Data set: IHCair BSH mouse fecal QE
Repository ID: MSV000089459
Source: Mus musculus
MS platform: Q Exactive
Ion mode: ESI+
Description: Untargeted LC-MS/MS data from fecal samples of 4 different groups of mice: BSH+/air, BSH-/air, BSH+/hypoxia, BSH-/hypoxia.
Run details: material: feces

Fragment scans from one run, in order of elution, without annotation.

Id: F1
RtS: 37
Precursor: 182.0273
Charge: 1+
mass_to_charge: [91.0543, 119.0492, 123.0441, 136.0758, 147.0441, 165.0548, 182.0273]
RelativeIntensity: [8.2, 22.7, 37.5, 100.0, 20.4, 43.5, 13.0]

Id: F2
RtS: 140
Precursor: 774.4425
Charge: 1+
mass_to_charge: [86.0966, 120.0816, 129.9450, 215.1397, 263.2625, 267.1078, 343.0980, 390.2007, 435.2592, 448.7149, 490.3000, 534.3261, 677.3894, 774.4387]
RelativeIntensity: [11.0, 3.7, 4.0, 4.4, 4.0, 3.8, 4.2, 13.2, 4.6, 3.9, 6.3, 12.7, 7.2, 100.0]

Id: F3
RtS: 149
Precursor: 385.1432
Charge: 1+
mass_to_charge: [124.0758, 180.1021, 303.1706]
RelativeIntensity: [12.6, 100.0, 28.7]

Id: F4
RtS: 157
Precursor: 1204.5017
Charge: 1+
mass_to_charge: [126.0221, 208.0641, 227.1436, 235.1478, 253.1584, 317.2263, 335.2375, 353.2490, 378.1742, 460.2522, 478.2628, 496.2720, 514.2836, 531.3112]
RelativeIntensity: [18.2, 16.1, 7.9, 6.1, 8.8, 16.1, 85.4, 10.7, 5.6, 60.0, 100.0, 18.2, 41.7, 31.5]

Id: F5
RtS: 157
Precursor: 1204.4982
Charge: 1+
mass_to_charge: [126.0220, 208.0641, 227.1424, 235.1481, 253.1584, 317.2267, 335.2374, 353.2499, 378.1754, 460.2523, 478.2628, 496.2740, 514.2840, 531.3109, 594.2427]
RelativeIntensity: [17.1, 17.2, 8.3, 4.9, 10.4, 15.3, 86.8, 10.3, 7.2, 63.3, 100.0, 19.5, 38.4, 28.9, 4.8]

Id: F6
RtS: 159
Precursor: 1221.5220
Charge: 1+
mass_to_charge: [126.0220, 208.0643, 227.1430, 235.1478, 253.1598, 270.0555, 317.2272, 335.2373, 353.2458, 378.1750, 421.9987, 460.2521, 478.2631, 496.2739, 514.2841, 531.3118, 594.2420, 1198.1689]
RelativeIntensity: [13.8, 11.6, 8.0, 6.1, 9.3, 4.3, 9.9, 65.3, 10.7, 5.2, 4.5, 60.7, 100.0, 15.5, 40.3, 46.7, 6.5, 4.6]

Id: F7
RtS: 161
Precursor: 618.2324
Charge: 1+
mass_to_charge: [148.0040, 337.2524, 359.2354, 377.2456, 395.2562, 413.2664, 465.2708, 484.2498, 502.2604, 520.2706, 538.2814]
RelativeIntensity: [100.0, 4.8, 8.3, 5.9, 64.8, 5.5, 8.5, 44.6, 52.6, 56.5, 17.9]

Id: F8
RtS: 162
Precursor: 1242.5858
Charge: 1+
mass_to_charge: [126.0221, 209.1333, 227.1436, 319.2423, 337.2529, 462.2679, 480.2787, 498.2896, 516.2993, 533.3268]
RelativeIntensity: [12.6, 5.8, 6.4, 15.8, 37.5, 100.0, 24.5, 15.9, 5.3, 7.5]

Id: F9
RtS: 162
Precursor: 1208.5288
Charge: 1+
mass_to_charge: [126.0221, 208.0641, 209.1329, 227.1435, 319.2426, 337.2530, 462.2679, 480.2784, 498.2893, 516.2991, 533.3251]
RelativeIntensity: [14.8, 5.9, 8.3, 8.5, 16.1, 41.2, 100.0, 24.1, 16.0, 5.8, 4.0]

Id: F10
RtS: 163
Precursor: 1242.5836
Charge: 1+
mass_to_charge: [126.0221, 208.0645, 209.1324, 227.1436, 319.2426, 337.2532, 462.2679, 480.2783, 498.2893, 516.3003, 533.3266]
RelativeIntensity: [10.9, 4.5, 6.6, 5.7, 15.9, 38.5, 100.0, 23.5, 15.9, 5.6, 7.4]

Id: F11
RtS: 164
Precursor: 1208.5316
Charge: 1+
mass_to_charge: [126.0222, 208.0640, 209.1326, 227.1436, 319.2422, 337.2530, 462.2679, 480.2784, 498.2890, 516.3006]
RelativeIntensity: [15.6, 6.3, 8.2, 7.8, 17.2, 38.5, 100.0, 23.1, 15.0, 6.9]

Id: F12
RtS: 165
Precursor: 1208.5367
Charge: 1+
mass_to_charge: [126.0221, 208.0640, 209.1327, 227.1433, 319.2425, 337.2531, 462.2679, 480.2788, 498.2894, 516.3002]
RelativeIntensity: [14.9, 6.8, 8.7, 9.0, 19.9, 41.0, 100.0, 25.1, 17.5, 5.3]

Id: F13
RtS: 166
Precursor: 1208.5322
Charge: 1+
mass_to_charge: [126.0222, 208.0639, 209.1329, 227.1435, 319.2423, 337.2531, 462.2679, 480.2786, 498.2895, 516.2993]
RelativeIntensity: [14.0, 6.1, 8.1, 8.1, 18.6, 42.0, 100.0, 26.2, 15.5, 6.9]

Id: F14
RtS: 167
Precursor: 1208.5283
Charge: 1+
mass_to_charge: [126.0221, 208.0640, 209.1325, 213.1635, 227.1433, 319.2424, 337.2529, 462.2678, 480.2786, 498.2888, 516.3025, 533.3270]
RelativeIntensity: [16.3, 5.3, 11.0, 4.2, 8.3, 19.5, 45.3, 100.0, 33.2, 18.2, 5.3, 4.1]

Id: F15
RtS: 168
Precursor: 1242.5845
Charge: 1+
mass_to_charge: [126.0220, 209.1335, 213.1643, 227.1441, 319.2437, 337.2524, 462.2678, 480.2784, 498.2886, 516.2988, 533.3232]
RelativeIntensity: [11.3, 8.4, 4.0, 5.1, 16.2, 34.9, 100.0, 29.2, 15.0, 5.7, 4.1]

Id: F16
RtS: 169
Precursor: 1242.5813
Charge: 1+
mass_to_charge: [123.0663, 126.0224, 280.9797, 319.2431, 337.2525, 380.1339, 410.2942, 445.6976, 462.2679, 480.2767, 498.2878, 613.2810, 1086.7640, 1217.5483]
RelativeIntensity: [4.2, 9.1, 4.6, 9.0, 38.2, 4.9, 5.3, 4.9, 100.0, 25.1, 12.7, 6.9, 5.9, 5.9]

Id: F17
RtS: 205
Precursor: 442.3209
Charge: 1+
mass_to_charge: [117.0911, 147.1172, 159.1170, 175.1334, 197.1331, 199.1473, 211.1485, 253.1952, 255.2111, 307.2423, 317.2259, 335.2370, 353.2478, 371.2585, 389.2684, 407.2799, 425.3119]
RelativeIntensity: [30.6, 4.8, 6.5, 13.3, 5.2, 4.6, 5.6, 6.3, 11.7, 4.0, 6.6, 21.7, 100.0, 85.8, 20.0, 4.6, 4.0]

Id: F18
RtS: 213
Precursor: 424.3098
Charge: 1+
mass_to_charge: [116.0707, 168.1385, 196.1334, 335.2374, 353.2479, 371.2584, 424.3068]
RelativeIntensity: [5.6, 24.4, 45.3, 13.1, 40.4, 100.0, 7.1]

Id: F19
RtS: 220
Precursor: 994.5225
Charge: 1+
mass_to_charge: [337.2536, 355.2637, 373.2742, 408.3117]
RelativeIntensity: [5.1, 100.0, 73.9, 10.8]

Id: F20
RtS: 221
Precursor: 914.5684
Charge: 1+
mass_to_charge: [337.2528, 355.2638, 373.2742, 391.2857, 408.3120]
RelativeIntensity: [5.5, 100.0, 90.5, 5.5, 10.9]

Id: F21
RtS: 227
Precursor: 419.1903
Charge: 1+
mass_to_charge: [101.0596, 111.0442, 129.0541, 147.0654, 183.1017, 188.0685, 201.1121, 287.2122, 294.1102, 313.1525, 316.2039, 419.1942]
RelativeIntensity: [3.7, 6.1, 6.9, 6.1, 5.5, 8.4, 12.4, 31.6, 19.2, 82.7, 3.9, 100.0]

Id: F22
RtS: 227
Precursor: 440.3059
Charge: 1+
mass_to_charge: [88.0759, 333.2220, 351.2323, 369.2428, 387.2534]
RelativeIntensity: [14.6, 9.9, 16.7, 16.2, 100.0]

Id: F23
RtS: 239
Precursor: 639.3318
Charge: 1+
mass_to_charge: [126.0218, 133.1010, 159.1171, 161.1327, 175.1483, 201.1645, 210.0429, 215.1802, 381.3139, 506.3302]
RelativeIntensity: [14.3, 4.3, 4.2, 6.4, 4.3, 9.6, 4.5, 9.3, 11.9, 100.0]

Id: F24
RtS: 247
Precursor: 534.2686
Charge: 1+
mass_to_charge: [104.1072, 411.2225, 429.2317, 447.2420, 465.2529, 483.2642, 493.2475, 511.2579]
RelativeIntensity: [6.0, 7.3, 22.2, 47.1, 100.0, 5.4, 21.1, 11.8]

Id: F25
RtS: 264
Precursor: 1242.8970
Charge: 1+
mass_to_charge: [337.2528, 355.2635, 373.2740, 391.2843, 426.3217]
RelativeIntensity: [5.6, 76.0, 100.0, 4.7, 18.3]

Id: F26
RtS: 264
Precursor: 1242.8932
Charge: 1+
mass_to_charge: [337.2527, 355.2635, 373.2740, 391.2845, 426.3217]
RelativeIntensity: [5.9, 74.5, 100.0, 4.9, 16.9]

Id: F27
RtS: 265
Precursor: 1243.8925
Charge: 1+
mass_to_charge: [245.1542, 247.1695, 337.2528, 355.2636, 356.2669, 373.2742, 374.2776, 391.2853, 426.3219, 427.3258]
RelativeIntensity: [4.1, 4.9, 6.5, 79.2, 38.2, 100.0, 45.3, 4.4, 11.9, 5.6]

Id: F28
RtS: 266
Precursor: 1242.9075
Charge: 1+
mass_to_charge: [319.2417, 337.2522, 355.2636, 373.2740, 391.2849, 426.3218]
RelativeIntensity: [4.1, 4.6, 75.9, 100.0, 4.6, 20.5]

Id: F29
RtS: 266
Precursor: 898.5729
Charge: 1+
mass_to_charge: [80.9481, 245.1538, 319.2411, 337.2528, 355.2635, 357.2791, 373.2741, 391.2860, 426.3221, 453.2587, 454.2638, 489.2363, 490.2383]
RelativeIntensity: [7.5, 4.1, 5.1, 5.9, 100.0, 15.1, 92.1, 6.5, 16.3, 5.1, 4.2, 9.8, 7.9]

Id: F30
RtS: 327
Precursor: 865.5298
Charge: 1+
mass_to_charge: [80.9481, 142.9391, 415.2803, 437.2642, 472.2030, 473.2424]
RelativeIntensity: [92.1, 10.1, 5.1, 46.2, 5.8, 100.0]

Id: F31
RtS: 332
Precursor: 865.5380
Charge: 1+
mass_to_charge: [80.9481, 82.9451, 437.2643, 473.2419, 473.3231]
RelativeIntensity: [77.0, 5.2, 41.9, 100.0, 15.9]

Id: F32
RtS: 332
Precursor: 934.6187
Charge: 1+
mass_to_charge: [81.0700, 86.0967, 95.0856, 146.9819, 337.2740, 359.2562, 483.2493, 542.3221]
RelativeIntensity: [4.0, 19.5, 4.6, 71.6, 23.9, 4.2, 56.2, 100.0]

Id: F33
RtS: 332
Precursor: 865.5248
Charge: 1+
mass_to_charge: [80.9481, 82.9453, 435.2490, 437.2644, 473.2405, 473.3234, 475.2411]
RelativeIntensity: [82.5, 6.1, 4.8, 50.8, 100.0, 55.2, 5.0]
